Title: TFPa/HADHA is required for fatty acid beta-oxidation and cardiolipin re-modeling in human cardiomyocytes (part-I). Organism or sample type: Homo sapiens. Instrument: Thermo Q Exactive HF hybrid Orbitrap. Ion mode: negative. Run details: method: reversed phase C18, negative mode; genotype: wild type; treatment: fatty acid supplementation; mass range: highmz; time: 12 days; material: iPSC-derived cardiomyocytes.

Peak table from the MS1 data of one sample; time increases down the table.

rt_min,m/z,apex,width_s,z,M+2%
8.02,1575.9108,2.8e4,3,1,-
8.03,1475.8769,5.9e4,4,1,-
8.03,1439.8986,3.1e4,5,1,-
8.03,1478.8740,2.3e4,4,-,-
8.04,1480.9052,2.5e4,3,1,50
8.04,1279.9986,1.7e4,5,-,-
8.05,1655.8988,3.0e4,2,1,-
8.05,1449.9642,3.0e4,6,-,-
8.05,1609.8616,2.9e4,2,-,-
8.05,1631.9388,2.2e4,1,1,-
8.05,1639.9005,2.1e4,2,-,-
8.05,1694.8560,1.8e4,2,-,-
8.05,1657.9591,8.2e4,5,1,48
8.05,1633.9083,5.9e4,3,1,72
8.05,1597.9354,5.8e4,4,-,-
8.05,1636.8911,4.9e4,3,-,-
8.05,1660.9298,3.7e4,5,1,77
8.05,1535.9304,2.6e4,4,1,-
8.05,1673.9265,2.6e4,2,-,-
8.05,1692.8991,2.4e4,5,-,-
8.05,1567.8970,2.4e4,2,-,-
8.05,1649.8882,2.3e4,1,-,-
8.05,1726.9403,2.2e4,3,-,-
8.05,1689.9309,2.2e4,1,-,-
8.05,1765.9163,1.7e4,1,-,-
8.05,1625.9242,1.7e4,2,-,-
8.05,1560.8520,3.8e4,5,1,35
8.05,1611.8660,3.5e4,2,-,-
8.05,1599.9501,2.9e4,2,-,-
8.05,1628.8942,2.2e4,2,-,-
8.05,1619.9771,2.2e4,4,-,-
8.05,1654.9351,1.8e4,2,-,-
8.05,1515.9290,1.1e5,5,1,-
8.05,1606.9371,2.0e4,2,-,-
8.06,1652.9461,5.8e4,4,-,-
8.06,1585.8967,5.3e4,5,-,-
8.06,1638.9060,3.1e4,3,-,-
8.06,1631.9130,2.4e4,2,1,-
8.06,1478.9774,1.9e4,5,-,-
8.06,1716.9053,1.6e4,1,-,-
